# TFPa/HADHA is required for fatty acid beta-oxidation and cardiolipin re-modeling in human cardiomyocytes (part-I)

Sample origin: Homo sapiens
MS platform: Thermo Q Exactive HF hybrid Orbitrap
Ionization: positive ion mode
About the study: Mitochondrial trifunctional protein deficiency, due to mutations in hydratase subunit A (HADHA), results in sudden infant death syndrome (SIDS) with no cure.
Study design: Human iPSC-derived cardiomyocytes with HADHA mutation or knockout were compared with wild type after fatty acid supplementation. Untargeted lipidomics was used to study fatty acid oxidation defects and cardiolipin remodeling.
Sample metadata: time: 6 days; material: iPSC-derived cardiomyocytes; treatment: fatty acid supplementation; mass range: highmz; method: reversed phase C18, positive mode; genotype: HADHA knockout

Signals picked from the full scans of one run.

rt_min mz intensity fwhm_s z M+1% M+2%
5.98 1570.6559 9.8e4 2 - - -
5.98 1611.1310 8.7e4 3 - - -
5.98 1993.9306 4.4e4 2 - - -
5.99 1616.1839 1.2e5 2 - - -
5.99 1561.6638 1.1e5 5 1 81 -
5.99 1202.9177 1.1e5 4 2 123 -
5.99 1948.9587 9.2e4 3 - - -
5.99 1548.6554 8.5e4 3 - - -
5.99 1990.9450 6.2e4 3 - - -
5.99 1644.1366 5.8e4 5 - - -
5.99 1225.8572 5.6e4 3 2 90 -
5.99 1277.8410 4.2e4 3 - - -
6.00 1574.6991 1.3e5 2 1 73 -
6.00 1227.8507 4.2e4 4 - - -
6.01 1585.6929 1.8e5 3 1 79 -
6.01 1639.7061 7.8e4 3 - - -
6.01 1662.1546 4.5e4 4 1 134 -
6.02 1560.1231 4.3e5 3 1 89 -
6.02 1581.2450 4.0e5 2 - - -
6.02 1568.6826 3.9e5 4 1 76 -
6.02 1575.2675 3.4e5 5 - - -
6.02 1579.6771 2.7e5 5 1 109 105
6.02 1206.4104 2.6e5 3 - - -
6.02 1215.9306 2.6e5 3 2 154 -
6.02 1973.9954 2.3e5 3 - - -
6.02 1974.4880 2.2e5 3 - - -
6.02 1631.1808 2.1e5 5 - - -
6.02 1520.1864 2.1e5 5 - - -
6.02 1557.1813 2.0e5 4 - - -
6.02 1992.5070 2.0e5 3 1 82 -
6.02 1557.6917 1.8e5 3 1 57 -
6.02 1963.9817 1.5e5 4 - - -
6.02 1961.9966 1.4e5 2 2 141 -
6.02 1972.9662 1.4e5 4 - - -
6.02 1609.7417 1.4e5 2 1 142 94
6.02 1659.1552 1.4e5 5 1 74 63
6.02 1943.4628 1.2e5 5 1 91 -
6.02 1639.2064 1.2e5 3 - - -
6.02 1201.8968 1.1e5 2 - - -
6.02 1938.9609 9.8e4 1 - - -
6.02 1949.4705 9.7e4 3 1 66 85
6.02 1676.1629 8.7e4 3 - - -
6.02 1596.7069 8.6e4 3 - - -
6.02 1523.2089 8.1e4 4 - - -
6.02 1667.1987 7.8e4 2 - - -
6.02 1252.8326 6.9e4 4 - - -
6.02 1241.8674 6.8e4 4 - - -
6.02 1684.1822 6.8e4 3 1 99 -
6.02 1619.6804 6.5e4 3 2 117 -
6.02 1673.1490 5.1e4 3 1 137 -
6.02 1262.3652 4.6e4 4 2 138 -
6.02 1549.1995 2.8e5 4 - - -
6.02 1656.1690 2.2e5 4 1 99 57
6.02 1233.3850 1.7e5 3 2 150 -
6.02 1627.6917 1.7e5 3 1 125 72
6.02 1970.9705 1.4e5 4 - - -
6.02 1650.1598 1.4e5 5 1 92 101
6.02 1208.8967 1.2e5 4 2 114 -
6.02 1534.2160 9.5e4 4 - - -
6.02 1624.6912 9.4e4 3 1 117 -
6.02 1245.4095 8.5e4 3 2 121 -
6.02 1230.3762 7.8e4 3 2 137 -
6.02 1635.1495 7.8e4 4 - - -
6.02 1263.8628 7.6e4 2 2 109 -
6.02 1246.8993 6.9e4 3 - - -
6.02 1636.6933 6.9e4 3 - - -
6.02 1242.3877 6.1e4 3 - - -
6.02 1921.9496 4.3e4 2 - - -
6.03 1993.0109 2.2e5 2 - - -
6.03 1206.9160 1.1e5 3 - - -
6.03 1640.7026 1.0e5 2 2 177 -
6.03 1622.1509 8.9e4 8 1 117 -
6.03 1244.3757 8.3e4 3 - - -
6.03 1642.6682 7.4e4 3 1 96 -
6.03 1250.8872 5.5e4 3 - - -
6.04 1602.6985 3.4e5 4 1 101 -
6.04 1632.2045 2.6e5 6 1 90 -
6.04 1555.1932 2.4e5 4 - - -
6.04 1576.9856 2.3e5 4 - - -
6.04 1577.4709 1.9e5 4 1 54 -
6.04 1613.6997 1.9e5 4 1 84 62
6.04 1997.0054 1.9e5 3 - - -
6.04 1994.9833 1.8e5 2 - - -
6.04 1977.4934 1.4e5 2 - - -
6.04 1944.9489 1.3e5 7 - - -
6.04 1953.9456 1.3e5 6 - - -
6.04 1238.3675 1.3e5 5 2 116 -
6.04 1621.6627 1.2e5 4 1 54 -
6.04 1959.9585 1.2e5 5 - - -
6.04 1654.1885 1.1e5 4 1 99 -
6.04 1638.1920 1.1e5 2 - - -
6.04 1942.9530 1.1e5 4 - - -
6.04 1984.4999 9.8e4 2 2 185 -
6.04 1634.6551 8.9e4 4 - - -
6.04 1251.8275 7.9e4 5 - - -
6.04 1219.8793 7.6e4 5 2 113 -
6.04 1643.1775 7.2e4 4 - - -
6.04 1216.8671 3.9e4 4 - - -
6.04 1589.6903 3.7e5 2 2 163 -
6.04 1217.9152 3.1e5 3 2 93 -
6.04 1987.4797 2.1e5 4 1 80 101
6.04 1528.1646 2.0e5 4 1 106 -
6.04 1592.6845 2.0e5 4 1 130 107
6.04 1986.9829 1.9e5 4 1 105 94
6.04 1572.6682 1.8e5 4 1 100 -
6.04 1975.4985 1.7e5 3 2 154 -
6.04 1968.9581 1.7e5 5 - - -
6.04 1955.9610 1.6e5 5 1 84 -
6.04 1997.9821 1.6e5 4 - - -
6.04 1981.4704 1.5e5 3 - - -
6.04 1953.4617 1.4e5 5 1 103 -
6.04 1577.0344 1.4e5 3 - - -
6.04 1995.4882 1.3e5 2 1 140 -
6.04 1605.6752 1.3e5 4 1 118 97
6.04 1619.1603 1.3e5 3 - - -
6.04 1971.4733 1.2e5 4 - - -
6.04 1998.4696 1.2e5 3 - - -
6.04 1616.6950 8.8e4 4 2 181 -
6.04 1565.6679 8.2e4 4 - - -
6.04 1934.9504 8.1e4 5 - - -
6.04 1208.3937 8.1e4 5 - - -
6.04 1646.6540 6.5e4 3 - - -
6.04 1221.9037 5.7e4 2 - - -
6.05 1596.1392 2.2e5 4 1 116 -
6.05 1578.6871 1.9e5 4 - - -
6.05 1636.1384 1.3e5 5 - - -
6.05 1619.6559 7.7e4 3 1 99 -
6.05 1211.3558 6.9e4 2 - - -
6.05 1351.0726 6.4e4 4 1 121 -
6.05 1206.8635 6.0e4 2 - - -
6.06 1581.6604 2.2e5 2 - - -
6.06 1978.4639 2.2e5 3 1 84 104
6.06 1605.1516 1.7e5 2 - - -
6.06 1990.4386 1.6e5 3 1 116 -
6.06 1577.6266 9.9e4 6 - - -
6.06 1658.1295 7.0e4 4 - - -
6.07 1628.2580 3.7e5 3 1 83 47
6.07 1595.6395 2.4e5 3 1 66 61
6.07 1571.1241 2.1e5 3 2 129 -
6.07 1965.4531 1.8e5 4 1 123 -
6.07 1652.2611 1.5e5 3 1 114 58
6.07 1945.4196 1.3e5 4 2 128 -
6.07 1473.1098 1.2e5 6 - - -
6.07 1283.8554 1.2e5 3 1 61 -
6.07 1504.1727 9.2e4 3 1 100 -
6.07 1969.4257 3.2e5 4 1 102 69
6.07 1584.6510 2.8e5 6 1 82 -
6.07 1956.9220 2.7e5 3 1 96 -
6.07 1977.9283 2.7e5 2 1 99 -
6.07 1967.9260 2.6e5 3 1 110 -
6.07 1520.0967 2.6e5 5 1 97 -
6.07 1537.1368 2.5e5 4 - - -
6.07 1959.9079 2.5e5 3 1 115 101
6.07 1982.4313 2.3e5 3 1 83 52
6.07 1981.9272 2.2e5 2 - - -
6.07 1959.4370 2.1e5 2 1 124 -
6.07 1510.1160 2.0e5 3 1 96 -
6.07 1955.4407 1.8e5 2 1 161 -
6.07 1994.4173 1.6e5 2 - - -
6.07 1583.6266 1.5e5 2 - - -
6.07 1992.9136 1.5e5 2 - - -
6.07 1994.9054 1.4e5 4 - - -
6.07 1951.9099 1.3e5 4 1 113 -
6.07 1997.9089 1.2e5 2 - - -
6.07 1638.1614 1.2e5 3 - - -
6.07 1939.4062 1.1e5 4 1 108 93
6.07 1609.6388 8.8e4 5 1 96 -
6.07 1554.6185 8.1e4 6 - - -
6.07 1634.1068 8.0e4 2 - - -
6.07 1611.6116 7.6e4 3 1 101 -
6.07 1927.4017 7.5e4 4 - - -
6.07 1550.6341 7.3e4 3 - - -
6.07 1637.2606 6.2e4 4 - - -
6.07 1623.6353 5.3e4 7 - - -
6.07 1614.6218 5.2e4 3 - - -
6.07 1305.8376 5.1e4 5 1 104 -
6.08 1532.1646 2.9e5 4 - - -
6.08 1947.9025 2.7e5 3 1 77 79
6.08 1586.6197 1.8e5 3 2 113 -
6.08 1634.2160 1.6e5 6 1 40 -
6.08 1588.6319 1.6e5 3 - - -
6.08 1599.6266 1.3e5 2 - - -
6.08 1938.9061 1.2e5 4 1 102 76
6.08 1996.4077 1.1e5 2 1 93 68
6.08 1928.9086 9.6e4 4 - - -
6.08 1579.6232 8.9e4 3 - - -
6.08 1942.9174 7.3e4 3 2 125 -
6.08 1566.6163 6.6e4 3 1 130 -
6.09 1610.1133 3.1e5 4 1 114 90
6.09 1948.4046 2.6e5 3 1 98 73
6.09 1550.1418 2.6e5 4 1 99 61
6.09 1562.6176 2.4e5 3 1 73 38
6.09 1486.1235 2.1e5 4 1 97 51
6.09 1554.1331 1.7e5 2 1 58 -
6.09 1573.6051 1.5e5 2 2 100 -
6.09 1576.6313 1.4e5 4 - - -
6.09 1579.0840 1.4e5 3 - - -
6.09 1985.9054 1.3e5 2 1 88 -
6.09 1966.9100 1.3e5 2 - - -
6.09 1976.3947 1.2e5 2 - - -
